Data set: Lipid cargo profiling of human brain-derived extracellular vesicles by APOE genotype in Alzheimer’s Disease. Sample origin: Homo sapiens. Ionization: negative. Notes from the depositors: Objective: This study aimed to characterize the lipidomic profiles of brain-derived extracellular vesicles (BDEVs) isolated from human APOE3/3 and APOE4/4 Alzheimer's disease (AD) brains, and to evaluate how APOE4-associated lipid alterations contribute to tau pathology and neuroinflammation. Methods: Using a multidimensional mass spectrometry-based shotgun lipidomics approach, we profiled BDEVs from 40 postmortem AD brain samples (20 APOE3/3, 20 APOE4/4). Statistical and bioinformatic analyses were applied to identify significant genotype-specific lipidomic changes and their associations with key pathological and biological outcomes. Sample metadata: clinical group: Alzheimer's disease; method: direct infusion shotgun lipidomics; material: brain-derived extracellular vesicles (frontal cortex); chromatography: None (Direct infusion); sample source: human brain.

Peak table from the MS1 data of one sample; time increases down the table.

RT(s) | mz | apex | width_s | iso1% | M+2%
21 | 634.337 | 6.4e4 | 6 | - | -
21 | 726.482 | 5.6e4 | 7 | - | -
22 | 838.525 | 6.4e4 | 5 | - | -
22 | 960.937 | 6.3e4 | 7 | - | -
22 | 909.639 | 5.7e4 | 5 | - | -
22 | 678.400 | 5.3e4 | 5 | - | -
22 | 661.548 | 5.0e4 | 5 | - | -
22 | 755.560 | 5.8e4 | 14 | - | -
22 | 729.546 | 5.6e4 | 5 | - | -
22 | 899.513 | 4.8e4 | 6 | - | -
23 | 868.500 | 6.7e4 | 4 | - | -
23 | 854.556 | 6.6e4 | 7 | - | -
23 | 622.373 | 6.5e4 | 7 | - | -
23 | 830.592 | 6.2e4 | 4 | - | -
23 | 865.504 | 6.2e4 | 11 | - | -
23 | 668.379 | 6.0e4 | 8 | - | -
23 | 759.942 | 4.7e4 | 3 | - | -
24 | 867.523 | 6.5e4 | 10 | - | -
24 | 896.493 | 5.7e4 | 3 | - | -
24 | 591.404 | 6.3e4 | 9 | - | -
24 | 652.480 | 6.0e4 | 3 | - | -
24 | 647.467 | 5.9e4 | 24 | - | -
24 | 601.324 | 5.8e4 | 12 | - | -
25 | 740.524 | 5.4e4 | 5 | - | -
25 | 606.379 | 5.4e4 | 4 | - | -
26 | 681.524 | 6.7e4 | 12 | - | -
26 | 838.597 | 6.3e4 | 4 | - | -
27 | 798.566 | 6.0e4 | 7 | - | -
27 | 659.539 | 6.9e4 | 14 | - | -
28 | 868.536 | 6.9e4 | 9 | - | -
28 | 935.671 | 6.9e4 | 26 | - | -
28 | 620.358 | 6.4e4 | 7 | - | -
28 | 863.613 | 6.3e4 | 8 | - | -
28 | 674.368 | 6.1e4 | 4 | - | -
28 | 881.502 | 5.8e4 | 6 | - | -
29 | 836.621 | 6.9e4 | 7 | - | -
29 | 631.509 | 6.6e4 | 17 | - | -
29 | 893.539 | 6.5e4 | 15 | - | -
29 | 700.602 | 6.5e4 | 7 | - | -
29 | 851.564 | 5.5e4 | 9 | - | -
29 | 721.504 | 5.4e4 | 4 | - | -
30 | 740.013 | 6.5e4 | 10 | - | -
30 | 744.493 | 6.4e4 | 7 | - | -
30 | 871.536 | 5.8e4 | 10 | - | -
30 | 678.363 | 5.5e4 | 4 | - | -
31 | 992.925 | 6.1e4 | 14 | - | -
31 | 914.506 | 5.3e4 | 5 | - | -
31 | 675.943 | 6.6e4 | 7 | - | -
31 | 916.522 | 6.1e4 | 19 | - | -
31 | 652.480 | 6.1e4 | 4 | - | -
31 | 632.493 | 6.0e4 | 19 | - | -
31 | 875.613 | 5.9e4 | 7 | - | -
32 | 783.537 | 5.7e4 | 14 | - | -
32 | 919.675 | 4.7e4 | 5 | - | -
32 | 892.931 | 5.7e4 | 8 | - | -
32 | 634.337 | 5.6e4 | 9 | - | -
33 | 737.511 | 6.8e4 | 9 | - | -
33 | 754.554 | 6.7e4 | 7 | - | -
33 | 830.593 | 5.7e4 | 8 | - | -
33 | 868.952 | 5.0e4 | 7 | - | -
33 | 776.437 | 6.9e4 | 3 | - | -
34 | 763.511 | 6.0e4 | 5 | - | -
34 | 846.506 | 5.3e4 | 4 | - | -
34 | 827.523 | 4.9e4 | 8 | - | -
35 | 865.504 | 5.6e4 | 10 | - | -
35 | 782.567 | 6.1e4 | 6 | - | -
36 | 832.514 | 6.6e4 | 12 | - | -
36 | 866.660 | 5.8e4 | 4 | - | -
37 | 745.523 | 6.4e4 | 20 | - | -
37 | 872.843 | 6.3e4 | 6 | - | -
37 | 860.943 | 5.9e4 | 7 | - | -
37 | 805.544 | 5.8e4 | 6 | - | -
37 | 881.501 | 4.9e4 | 7 | - | -
37 | 729.545 | 4.9e4 | 4 | - | -
37 | 644.503 | 4.6e4 | 3 | - | -
38 | 785.514 | 5.8e4 | 8 | - | -
38 | 870.515 | 5.6e4 | 8 | - | -
38 | 606.379 | 4.3e4 | 3 | - | -
38 | 819.615 | 5.7e4 | 5 | - | -
39 | 601.461 | 6.6e4 | 50 | - | -
39 | 826.941 | 5.4e4 | 15 | - | -
39 | 755.543 | 5.2e4 | 4 | - | -
39 | 776.523 | 6.3e4 | 13 | - | -
39 | 788.584 | 5.7e4 | 5 | - | -
39 | 620.943 | 5.4e4 | 6 | - | -
39 | 591.404 | 5.4e4 | 10 | - | -
40 | 918.544 | 6.7e4 | 29 | - | -
40 | 773.554 | 6.1e4 | 19 | - | -
40 | 754.577 | 6.6e4 | 6 | - | -
40 | 811.570 | 6.5e4 | 8 | - | -
40 | 741.472 | 5.6e4 | 9 | - | -
41 | 601.323 | 6.6e4 | 7 | - | -
41 | 914.505 | 6.5e4 | 8 | - | -
41 | 650.368 | 6.5e4 | 19 | - | -
41 | 845.537 | 6.4e4 | 5 | - | -
42 | 827.493 | 4.8e4 | 4 | - | -
42 | 754.553 | 4.8e4 | 5 | - | -
42 | 715.004 | 4.6e4 | 6 | - | -
43 | 873.680 | 6.6e4 | 7 | - | -
43 | 721.504 | 6.5e4 | 13 | - | -
43 | 622.373 | 6.3e4 | 12 | - | -
43 | 805.522 | 6.0e4 | 6 | - | -
43 | 841.538 | 6.0e4 | 15 | - | -
43 | 725.939 | 5.3e4 | 5 | - | -
43 | 576.955 | 5.2e4 | 4 | - | -
43 | 815.528 | 5.1e4 | 6 | - | -
43 | 839.642 | 4.8e4 | 4 | - | -
43 | 736.488 | 6.8e4 | 6 | - | -
43 | 965.562 | 4.9e4 | 5 | - | -
46 | 560.591 | 6.2e4 | 19 | - | -
46 | 664.348 | 4.4e4 | 7 | - | -
46 | 728.497 | 4.4e4 | 4 | - | -
47 | 729.545 | 5.2e4 | 7 | - | -
47 | 899.512 | 4.2e4 | 4 | - | -
47 | 728.524 | 6.6e4 | 6 | - | -
47 | 783.537 | 4.5e4 | 5 | - | -
48 | 788.583 | 5.4e4 | 3 | - | -
48 | 668.379 | 4.9e4 | 4 | - | -
48 | 892.932 | 6.0e4 | 13 | - | -
48 | 736.406 | 5.9e4 | 12 | - | -
49 | 608.321 | 5.1e4 | 6 | - | -
50 | 799.552 | 6.5e4 | 13 | - | -
50 | 827.523 | 6.4e4 | 4 | - | -
50 | 737.511 | 6.7e4 | 10 | - | -
50 | 763.570 | 6.7e4 | 4 | - | -
50 | 585.435 | 5.5e4 | 9 | - | -
50 | 821.858 | 5.3e4 | 8 | - | -
51 | 871.537 | 6.6e4 | 4 | - | -
51 | 893.539 | 6.4e4 | 7 | - | -
51 | 742.334 | 5.9e4 | 16 | - | -
51 | 675.943 | 5.9e4 | 3 | - | -
51 | 591.404 | 5.7e4 | 7 | - | -
51 | 881.502 | 5.5e4 | 10 | - | -
51 | 845.631 | 5.4e4 | 2 | - | -
51 | 606.378 | 5.0e4 | 8 | - | -
51 | 854.555 | 5.0e4 | 3 | - | -
51 | 755.559 | 4.9e4 | 4 | - | -
51 | 832.645 | 6.6e4 | 13 | - | -
51 | 776.524 | 5.8e4 | 10 | - | -
52 | 647.466 | 5.2e4 | 8 | - | -
52 | 657.505 | 5.2e4 | 5 | - | -
52 | 783.537 | 4.9e4 | 4 | - | -
52 | 912.570 | 5.9e4 | 19 | - | -
52 | 810.494 | 5.8e4 | 11 | - | -
52 | 700.602 | 5.2e4 | 5 | - | -
53 | 813.513 | 5.5e4 | 10 | - | -
53 | 811.570 | 6.1e4 | 13 | - | -
53 | 799.533 | 5.4e4 | 5 | - | -
54 | 868.535 | 6.6e4 | 15 | - | -
54 | 805.543 | 5.5e4 | 11 | - | -
54 | 794.499 | 4.7e4 | 3 | - | -
54 | 741.472 | 4.4e4 | 6 | - | -
55 | 863.613 | 5.5e4 | 7 | - | -
55 | 815.529 | 5.3e4 | 4 | - | -
55 | 709.945 | 6.3e4 | 5 | - | -
55 | 763.511 | 6.3e4 | 13 | - | -
55 | 835.569 | 5.6e4 | 5 | - | -
55 | 851.660 | 5.5e4 | 5 | - | -
55 | 896.493 | 5.2e4 | 3 | - | -
56 | 740.524 | 5.7e4 | 6 | - | -
56 | 714.509 | 5.7e4 | 4 | - | -
56 | 773.554 | 6.1e4 | 10 | - | -
56 | 935.671 | 6.0e4 | 5 | - | -
56 | 788.584 | 5.4e4 | 5 | - | -
56 | 971.945 | 5.0e4 | 5 | - | -
57 | 606.379 | 5.3e4 | 8 | - | -
57 | 632.492 | 5.2e4 | 4 | - | -
58 | 659.539 | 6.9e4 | 5 | - | -
58 | 576.955 | 6.7e4 | 4 | - | -
58 | 830.554 | 6.4e4 | 14 | - | -
58 | 763.570 | 6.1e4 | 3 | - | -
58 | 608.321 | 6.0e4 | 3 | - | -
58 | 793.559 | 4.5e4 | 7 | - | -
59 | 793.504 | 6.5e4 | 9 | - | -
59 | 775.937 | 6.4e4 | 5 | - | -
59 | 866.660 | 6.3e4 | 12 | - | -
59 | 652.480 | 6.1e4 | 23 | - | -
59 | 827.521 | 6.0e4 | 6 | - | -
59 | 872.641 | 6.0e4 | 4 | - | -
59 | 871.536 | 4.6e4 | 5 | - | -
59 | 867.522 | 6.1e4 | 11 | - | -
59 | 799.551 | 6.0e4 | 4 | - | -
60 | 562.315 | 6.2e4 | 9 | - | -
60 | 851.528 | 5.3e4 | 4 | - | -
61 | 892.932 | 5.6e4 | 7 | - | -
61 | 760.949 | 4.6e4 | 6 | - | -
62 | 661.548 | 6.0e4 | 6 | - | -
62 | 875.613 | 4.9e4 | 7 | - | -
62 | 726.481 | 6.8e4 | 13 | - | -
62 | 940.831 | 5.4e4 | 5 | - | -
63 | 558.314 | 6.8e4 | 23 | - | -
63 | 901.628 | 6.1e4 | 14 | - | -
63 | 832.645 | 6.1e4 | 8 | - | -
63 | 737.511 | 5.9e4 | 5 | - | -
63 | 842.629 | 4.9e4 | 6 | - | -
63 | 827.523 | 6.8e4 | 9 | - | -
63 | 752.535 | 6.7e4 | 23 | - | -
63 | 793.559 | 5.7e4 | 3 | - | -
63 | 851.640 | 5.2e4 | 6 | - | -
63 | 903.609 | 4.2e4 | 5 | - | -
